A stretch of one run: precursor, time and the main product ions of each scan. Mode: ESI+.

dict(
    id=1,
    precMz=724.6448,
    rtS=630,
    peakList={86.0982: 11, 132.1018: 39, 311.2963: 3, 350.3365: 3, 351.2855: 11, 352.2866: 3, 363.2845: 5, 365.3013: 8, 378.3367: 2, 381.2972: 2, 393.2973: 4, 396.3461: 100, 397.3489: 29, 398.3524: 4}
)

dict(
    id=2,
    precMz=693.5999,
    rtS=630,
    peakList={351.2326: 4, 351.2862: 100, 352.2914: 22, 353.2966: 4, 363.2856: 11, 364.2874: 5, 365.3003: 45, 366.3061: 7}
)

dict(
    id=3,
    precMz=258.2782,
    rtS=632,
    peakList={202.1206: 6, 213.0954: 5, 217.1185: 5, 240.0909: 4, 241.0848: 6, 258.2787: 100}
)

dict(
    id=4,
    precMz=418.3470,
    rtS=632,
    peakList={81.0706: 3, 89.8769: 4, 90.0562: 100, 91.0614: 8, 94.0671: 3, 107.0849: 4, 117.0701: 3, 120.0815: 3, 123.1246: 4, 124.0738: 3, 141.1270: 3, 153.1286: 3, 163.1133: 3, 165.1022: 3, 166.0860: 5, 171.1241: 3, 177.1643: 3, 203.0869: 3, 247.1907: 3, 267.2773: 4, 299.2525: 4, 300.2617: 4, 307.2358: 3, 311.2602: 3, 311.2928: 16, 312.2945: 6, 327.2892: 11, 330.3112: 3, 342.2989: 2, 346.3071: 3, 352.2798: 4, 357.3035: 2, 367.3246: 3, 368.1137: 3, 371.2278: 5, 416.3556: 11}
)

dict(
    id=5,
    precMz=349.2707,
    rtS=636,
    peakList={305.2480: 1, 349.2705: 100}
)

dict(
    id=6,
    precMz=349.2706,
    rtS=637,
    peakList={305.2454: 1, 349.2704: 100}
)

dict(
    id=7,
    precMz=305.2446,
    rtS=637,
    peakList={81.0702: 5, 83.0875: 6, 153.1230: 6, 161.1325: 5, 167.1058: 7, 176.0018: 4, 181.1225: 3, 209.1516: 5, 212.2306: 5, 265.0096: 5, 287.2416: 10, 289.2659: 6, 303.2708: 6, 303.2978: 6, 305.2428: 100}
)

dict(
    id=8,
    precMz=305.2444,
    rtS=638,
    peakList={81.0705: 5, 91.0550: 4, 111.1176: 5, 131.0827: 4, 134.0688: 4, 147.1161: 4, 198.0741: 8, 207.1367: 7, 223.1607: 4, 235.1691: 4, 248.1941: 6, 271.1062: 3, 303.2672: 3, 305.2435: 100}
)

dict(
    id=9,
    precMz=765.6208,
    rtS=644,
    peakList={184.0726: 2, 381.2958: 35, 382.2994: 6, 407.3116: 100, 408.3131: 25, 409.3205: 5, 763.5061: 3}
)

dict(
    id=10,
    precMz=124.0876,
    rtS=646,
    peakList={107.0643: 9, 115.9649: 3, 124.0866: 100}
)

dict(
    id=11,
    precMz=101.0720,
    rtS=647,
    peakList={82.0646: 5, 89.0013: 8, 101.0714: 100}
)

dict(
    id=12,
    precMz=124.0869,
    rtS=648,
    peakList={106.0812: 3, 124.0860: 100}
)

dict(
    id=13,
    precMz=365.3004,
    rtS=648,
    peakList={103.0104: 4, 108.0217: 3, 109.1007: 2, 110.1038: 3, 125.0938: 3, 144.0123: 4, 146.9965: 3, 152.9968: 2, 153.0211: 4, 161.1309: 8, 163.0114: 3, 164.9918: 3, 165.1620: 2, 166.9902: 3, 169.0379: 3, 171.0401: 3, 173.0283: 2, 174.9891: 3, 184.9861: 3, 185.0060: 5, 186.0084: 3, 189.0044: 3, 199.0613: 3, 204.0903: 3, 207.2097: 3, 213.0343: 3, 280.2548: 3, 283.1208: 3, 294.3164: 3, 319.3006: 5, 322.3235: 4, 326.2996: 7, 333.1291: 3, 347.2858: 3, 363.2832: 2, 365.2997: 100}
)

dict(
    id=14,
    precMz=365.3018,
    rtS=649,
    peakList={81.0699: 1, 83.0874: 2, 95.0805: 1, 105.0676: 1, 109.1031: 2, 121.0554: 1, 123.1142: 1, 129.0719: 2, 140.9869: 2, 153.0217: 2, 154.9637: 1, 159.1162: 2, 160.1245: 1, 169.0097: 2, 173.0133: 2, 175.0237: 1, 179.1778: 2, 182.0106: 1, 189.0067: 3, 189.0431: 2, 191.0040: 3, 199.0256: 2, 221.0580: 1, 239.0612: 2, 245.2317: 1, 280.2664: 2, 281.1064: 1, 292.1809: 1, 326.3031: 10, 334.8222: 2, 350.3373: 2, 359.1229: 1, 362.4480: 2, 363.2334: 2, 363.2906: 3, 365.2995: 100}
)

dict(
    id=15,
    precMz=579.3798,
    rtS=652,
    peakList={95.0845: 2, 98.9837: 1, 125.1003: 1, 184.0737: 1, 196.1496: 1, 204.0886: 2, 236.2047: 1, 282.2740: 1, 288.1690: 2, 295.2215: 1, 297.2451: 1, 308.1063: 1, 310.2848: 2, 397.3692: 1, 405.2744: 1, 410.3672: 1, 437.4024: 1, 438.7357: 1, 449.3119: 4, 465.3478: 1, 465.3737: 1, 531.3610: 1, 533.4105: 1, 558.4727: 2, 559.4747: 2, 561.4632: 1, 562.5264: 1, 565.4518: 1, 576.3336: 3, 576.3949: 2, 576.4714: 3, 577.2665: 2, 577.3486: 6, 577.4106: 4, 577.4786: 1, 579.3820: 100}
)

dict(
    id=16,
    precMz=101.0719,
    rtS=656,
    peakList={88.0258: 6, 101.0724: 100}
)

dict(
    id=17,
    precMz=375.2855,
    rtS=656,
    peakList={95.0917: 4, 134.0826: 3, 135.0987: 3, 141.0688: 6, 176.1294: 4, 196.1234: 2, 205.1507: 4, 221.1527: 5, 231.1115: 3, 260.1881: 4, 263.1238: 4, 272.0938: 5, 293.1837: 3, 327.3021: 3, 330.3094: 4, 347.3441: 4, 348.8811: 3, 353.2543: 5, 355.2646: 5, 357.7026: 3, 358.2532: 2, 359.3122: 2, 359.3440: 7, 361.3189: 7, 369.2028: 4, 373.1764: 4, 373.2601: 5, 373.2962: 5, 373.3581: 2, 375.2828: 100}
)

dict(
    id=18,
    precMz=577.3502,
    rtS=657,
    peakList={137.1319: 1, 184.0736: 1, 277.2176: 1, 279.2302: 1, 295.2247: 1, 323.2331: 1, 465.3458: 1, 556.4619: 1, 557.4539: 1, 559.4656: 2, 573.4171: 1, 574.4147: 2, 574.4766: 1, 575.3282: 2, 575.3649: 1, 575.4252: 2, 575.4680: 1, 577.3488: 100}
)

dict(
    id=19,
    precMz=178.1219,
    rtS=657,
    peakList={91.0574: 12, 119.0482: 12, 160.0915: 7, 166.9816: 4, 178.1211: 100}
)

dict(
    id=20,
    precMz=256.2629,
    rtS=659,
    peakList={83.0903: 1, 85.1024: 1, 97.1028: 1, 98.1049: 1, 125.1335: 1, 137.0924: 1, 148.0886: 1, 163.0092: 1, 210.2311: 1, 211.0044: 1, 227.1287: 1, 228.1222: 1, 239.1506: 1, 244.1400: 1, 256.2621: 100}
)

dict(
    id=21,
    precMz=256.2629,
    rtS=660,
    peakList={84.0828: 4, 85.0994: 4, 111.0821: 2, 113.0961: 2, 121.1006: 1, 131.1039: 1, 151.1486: 1, 157.0105: 1, 171.9969: 2, 190.9955: 2, 228.1458: 2, 233.8924: 1, 238.2519: 3, 243.1528: 1, 256.2619: 100}
)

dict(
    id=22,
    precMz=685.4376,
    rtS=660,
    peakList={85.0283: 3, 159.1168: 3, 173.0282: 3, 177.1404: 4, 184.0730: 3, 187.1363: 3, 195.1194: 3, 198.1563: 3, 204.0858: 3, 219.2139: 3, 265.2656: 3, 278.2509: 7, 279.2292: 3, 311.3233: 3, 339.2679: 3, 359.2740: 3, 366.3050: 3, 373.2815: 3, 408.2319: 4, 441.3270: 4, 477.3887: 3, 496.2776: 3, 520.5060: 4, 521.5005: 4, 535.9140: 4, 587.5109: 3, 603.4103: 5, 643.3671: 3, 647.3389: 4, 664.5271: 4, 666.5207: 3, 682.5325: 3, 682.7381: 3, 683.4464: 9, 683.4937: 10, 685.4385: 100}
)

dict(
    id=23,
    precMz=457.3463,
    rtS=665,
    peakList={120.0796: 3, 140.1109: 4, 168.1012: 4, 170.1170: 2, 172.0751: 8, 177.1176: 3, 185.0060: 3, 188.0764: 5, 189.1264: 2, 194.1176: 5, 240.2687: 7, 241.2442: 2, 255.2022: 3, 265.2506: 2, 265.2915: 5, 281.2273: 3, 282.2282: 3, 298.2604: 31, 299.2512: 3, 312.9847: 4, 345.1617: 3, 354.3380: 8, 355.3587: 3, 361.2230: 3, 370.3622: 3, 398.2238: 3, 400.2371: 2, 411.3188: 4, 413.2323: 3, 442.3264: 3, 443.3442: 3, 454.3271: 4, 455.1613: 3, 455.3258: 6, 455.3652: 4, 457.3438: 100}
)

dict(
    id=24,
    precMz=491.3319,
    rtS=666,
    peakList={116.0507: 11, 120.0814: 14, 127.0836: 5, 137.0452: 4, 148.0730: 4, 166.0865: 14, 206.0631: 15, 240.2657: 13, 255.2135: 6, 267.0835: 4, 281.2266: 13, 298.2556: 78, 299.2572: 9, 336.1513: 4, 342.3064: 8, 343.2502: 4, 348.7079: 4, 367.2875: 5, 374.2826: 5, 381.2420: 4, 388.3152: 7, 389.3261: 6, 391.8211: 5, 411.1826: 4, 411.3453: 5, 420.3652: 5, 443.4401: 7, 471.4102: 6, 473.4099: 4, 474.2812: 7, 474.4356: 4, 488.4145: 4, 489.2908: 5, 489.3522: 17, 489.4476: 7, 491.3289: 100}
)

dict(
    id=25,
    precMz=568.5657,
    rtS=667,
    peakList={104.1051: 2, 111.1220: 4, 125.0009: 3, 143.0255: 2, 184.0736: 13, 208.1234: 2, 216.0629: 3, 236.2347: 3, 253.2800: 3, 255.2891: 2, 264.2679: 7, 270.2741: 5, 282.2798: 21, 287.2071: 2, 300.2870: 27, 301.2940: 7, 310.3127: 2, 311.3177: 4, 312.3316: 5, 313.3267: 3, 317.2014: 2, 318.2133: 4, 323.2426: 3, 328.3239: 2, 411.3360: 4, 425.3977: 39, 426.3978: 12, 427.4048: 3, 534.5235: 2, 548.4089: 7, 548.5284: 3, 550.3947: 2, 565.4055: 8, 566.4229: 38, 566.4954: 6, 568.5648: 100}
)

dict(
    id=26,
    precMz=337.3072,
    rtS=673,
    peakList={83.0882: 5, 121.0744: 6, 122.0836: 5, 123.0922: 5, 127.1134: 2, 133.0804: 2, 135.0912: 2, 137.1037: 3, 149.1088: 3, 163.1270: 3, 164.1292: 3, 165.1265: 2, 177.1422: 2, 177.1697: 2, 191.1841: 5, 193.1955: 2, 205.1940: 3, 223.1999: 2, 233.2058: 3, 275.2732: 8, 293.2846: 11, 298.3081: 11, 317.2929: 86, 318.2572: 2, 318.2965: 21, 335.3044: 88, 337.3069: 100}
)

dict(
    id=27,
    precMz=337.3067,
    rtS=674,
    peakList={83.0848: 3, 93.0701: 3, 95.0870: 3, 111.1173: 2, 121.0752: 4, 121.1020: 8, 122.0842: 11, 123.0938: 9, 137.1109: 2, 146.0892: 2, 149.1070: 3, 151.1221: 2, 161.1070: 2, 163.1223: 3, 167.1774: 2, 177.1385: 3, 185.1541: 2, 206.1966: 2, 211.2052: 2, 275.2723: 4, 293.2845: 14, 298.3095: 21, 299.3203: 3, 317.2219: 2, 317.2938: 100, 318.2965: 32, 319.2975: 5, 335.1137: 2, 335.3054: 85, 337.3058: 53}
)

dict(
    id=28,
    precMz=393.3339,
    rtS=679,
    peakList={79.0559: 1, 83.0546: 1, 104.0716: 1, 121.1025: 2, 126.0251: 2, 127.1004: 1, 136.0378: 1, 138.9933: 1, 149.1307: 1, 155.0115: 1, 158.1539: 8, 161.1384: 1, 172.1663: 1, 177.1647: 1, 195.1244: 1, 209.1503: 1, 225.0474: 1, 229.1929: 1, 238.0755: 1, 239.0815: 1, 265.2543: 1, 267.0674: 1, 284.1804: 1, 284.3323: 1, 351.1325: 1, 366.2706: 1, 368.3001: 1, 373.3252: 1, 374.7924: 1, 375.3181: 1, 376.2042: 1, 376.3059: 1, 391.2209: 1, 391.3224: 11, 391.4069: 2, 393.3320: 100}
)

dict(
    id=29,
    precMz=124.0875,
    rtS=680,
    peakList={83.0630: 5, 124.0865: 100}
)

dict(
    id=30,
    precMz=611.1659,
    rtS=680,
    peakList={184.0740: 20, 186.0781: 11, 223.0635: 45, 224.0631: 8, 225.0453: 20, 227.0162: 6, 264.2689: 13, 279.2317: 8, 281.0484: 15, 282.2755: 7, 285.0096: 38, 286.0080: 8, 287.0030: 6, 297.0839: 9, 299.0621: 16, 300.0630: 6, 303.0284: 11, 355.0685: 67, 356.0704: 41, 357.0625: 7, 358.0702: 10, 359.0325: 13, 371.1009: 100, 372.0973: 19, 373.1030: 14, 374.0870: 6, 429.0894: 15, 445.1223: 26, 447.1214: 11, 520.5026: 6, 555.3833: 6, 607.4141: 7, 608.4089: 17, 608.4727: 15, 609.3289: 6, 609.4794: 15}
)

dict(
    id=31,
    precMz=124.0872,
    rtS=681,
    peakList={83.0613: 4, 124.0871: 100}
)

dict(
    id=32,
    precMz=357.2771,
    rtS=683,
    peakList={80.9670: 18, 81.0715: 28, 83.0862: 17, 91.0521: 15, 97.0661: 14, 97.1026: 24, 109.0995: 30, 111.1157: 16, 123.1172: 14, 131.0844: 20, 135.0816: 20, 135.1174: 32, 137.1017: 15, 141.0922: 14, 145.1019: 45, 149.1371: 17, 155.1400: 15, 159.0838: 23, 161.1311: 25, 175.1492: 14, 187.1470: 17, 199.1692: 14, 201.1589: 18, 221.1687: 14, 260.0377: 19, 287.1952: 17, 291.2686: 19, 292.2679: 13, 309.2799: 16, 311.2354: 23, 327.2927: 30, 328.2993: 36, 338.3300: 23, 339.3228: 24, 355.2422: 23, 357.2770: 100}
)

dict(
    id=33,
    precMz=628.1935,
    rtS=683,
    peakList={149.1338: 9, 150.0484: 17, 167.0544: 23, 201.1681: 8, 207.0337: 15, 208.0314: 10, 209.0058: 9, 223.0641: 47, 224.0635: 23, 225.0429: 25, 281.0491: 25, 285.0074: 71, 286.0107: 13, 297.0811: 37, 299.0586: 41, 303.0182: 9, 313.2944: 8, 355.0683: 98, 356.0690: 27, 357.0657: 14, 359.0322: 22, 361.0298: 12, 371.0992: 100, 372.1038: 16, 373.1068: 16, 374.1030: 10, 376.1074: 9, 429.0981: 11, 445.1157: 20, 446.1196: 9, 448.1224: 10, 450.7955: 8, 569.4322: 9, 625.3934: 10, 625.4639: 19, 626.4395: 15}
)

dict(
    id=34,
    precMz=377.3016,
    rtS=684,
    peakList={106.0672: 4, 143.0503: 5, 155.1069: 5, 163.1030: 3, 165.1025: 4, 165.1281: 4, 178.0295: 3, 179.1002: 5, 184.9968: 3, 199.0655: 3, 214.1258: 3, 232.2006: 3, 257.0790: 4, 268.3048: 6, 330.3052: 4, 337.3058: 6, 340.3555: 3, 344.2666: 4, 357.2867: 4, 359.2372: 5, 360.0699: 3, 361.3237: 3, 375.2483: 3, 375.2993: 5, 375.3641: 4, 377.2992: 100}
)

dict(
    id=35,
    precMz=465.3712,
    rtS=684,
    peakList={96.0869: 2, 123.1154: 3, 131.9491: 2, 133.0997: 3, 135.1141: 2, 147.0768: 2, 180.0275: 2, 183.0392: 4, 185.0132: 2, 218.1205: 3, 223.0965: 2, 223.9371: 3, 228.2260: 2, 246.2286: 2, 250.2485: 2, 258.1396: 2, 259.8726: 2, 263.2399: 4, 266.9941: 2, 291.1902: 4, 303.1965: 3, 308.2635: 2, 341.3126: 5, 353.2948: 2, 407.2146: 2, 408.9561: 2, 411.3047: 2, 417.3025: 3, 427.3841: 2, 435.4920: 3, 445.3883: 2, 458.9610: 2, 462.3719: 2, 462.3992: 2, 463.3181: 14, 465.3672: 100}
)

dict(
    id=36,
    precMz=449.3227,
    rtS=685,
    peakList={81.0730: 1, 83.0866: 1, 107.0697: 1, 111.1202: 1, 123.0817: 1, 127.0156: 1, 135.1181: 1, 137.0955: 1, 139.0805: 1, 140.0615: 1, 141.0918: 1, 149.0979: 1, 151.0728: 1, 165.0917: 2, 169.0868: 1, 177.0970: 1, 177.1620: 1, 181.0906: 1, 183.0442: 3, 187.0337: 1, 221.1160: 1, 233.1484: 1, 308.2642: 1, 317.7464: 1, 361.0290: 1, 403.3494: 1, 412.3763: 1, 429.3716: 7, 430.3735: 3, 431.0869: 1, 431.3500: 1, 446.3686: 1, 447.2863: 5, 447.3811: 22, 447.4714: 1, 449.3227: 100}
)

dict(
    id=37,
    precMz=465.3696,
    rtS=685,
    peakList={93.0712: 5, 133.0874: 4, 161.1233: 3, 177.1056: 5, 184.9521: 3, 189.0021: 4, 212.1362: 3, 215.1859: 6, 217.0271: 3, 294.3191: 3, 298.9791: 4, 301.0429: 3, 305.2543: 3, 330.2793: 4, 339.2992: 3, 363.1968: 3, 366.3300: 4, 375.3273: 3, 379.2208: 2, 382.2144: 3, 392.2842: 2, 418.3702: 3, 422.3329: 4, 423.2565: 3, 425.3387: 5, 435.3635: 3, 439.3403: 4, 443.3526: 3, 447.3610: 5, 448.4080: 3, 449.3954: 3, 462.4161: 2, 463.2511: 3, 463.3206: 9, 463.3607: 7, 465.3716: 100}
)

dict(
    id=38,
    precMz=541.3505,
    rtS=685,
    peakList={95.0872: 3, 116.0756: 2, 118.0899: 2, 125.1304: 2, 132.0975: 2, 156.1373: 3, 175.0740: 3, 203.0295: 2, 217.0930: 2, 234.0855: 6, 235.0905: 6, 257.2745: 2, 263.1563: 2, 264.2695: 3, 270.2794: 2, 282.2787: 14, 283.2593: 2, 284.2961: 2, 289.2404: 2, 300.2866: 21, 318.2269: 3, 382.2083: 2, 388.2338: 2, 488.3000: 2, 520.3265: 2, 520.4072: 2, 522.4036: 3, 524.5250: 2, 525.3892: 2, 538.3077: 14, 538.3747: 3, 538.4496: 2, 539.1503: 2, 539.3515: 9, 539.5026: 3, 541.3499: 100}
)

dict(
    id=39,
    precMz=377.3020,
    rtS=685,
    peakList={85.1030: 7, 124.1185: 6, 218.1712: 6, 229.1197: 4, 235.2048: 5, 293.1951: 4, 330.2999: 7, 333.2975: 4, 357.2441: 4, 357.2932: 7, 358.3278: 4, 360.0518: 4, 360.2800: 5, 363.2175: 4, 375.2015: 6, 375.2821: 3, 375.3241: 4, 375.3464: 6, 377.3027: 100}
)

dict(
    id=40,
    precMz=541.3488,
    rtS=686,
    peakList={86.0981: 2, 116.0744: 3, 163.1483: 2, 175.0729: 4, 226.0687: 2, 233.0773: 3, 234.0843: 21, 235.0927: 7, 243.1640: 2, 251.2437: 2, 260.2266: 2, 264.2686: 4, 277.0984: 2, 278.2244: 2, 279.3130: 2, 282.1979: 2, 282.2764: 8, 283.2846: 6, 284.2967: 2, 300.2877: 22, 301.2945: 4, 339.2859: 2, 345.8012: 2, 347.2469: 2, 358.0638: 3, 411.3347: 2, 452.3271: 2, 464.2212: 2, 508.3706: 2, 538.2328: 2, 538.3130: 10, 538.3920: 2, 538.4265: 3, 539.3197: 5, 539.4169: 7, 541.3471: 100}
)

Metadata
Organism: Mus musculus
Instrument: maXis
Study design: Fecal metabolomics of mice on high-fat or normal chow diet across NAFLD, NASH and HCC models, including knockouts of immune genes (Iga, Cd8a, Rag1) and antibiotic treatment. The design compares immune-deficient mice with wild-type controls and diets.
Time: 5 months
Treatment: high-fat diet
Method: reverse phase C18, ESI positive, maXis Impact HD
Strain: FVB
Antibiotics: none
Health: NASH driven HCC, TGFbrko
Material: feces
Extract: ethanol-water (9:1)
Dataset: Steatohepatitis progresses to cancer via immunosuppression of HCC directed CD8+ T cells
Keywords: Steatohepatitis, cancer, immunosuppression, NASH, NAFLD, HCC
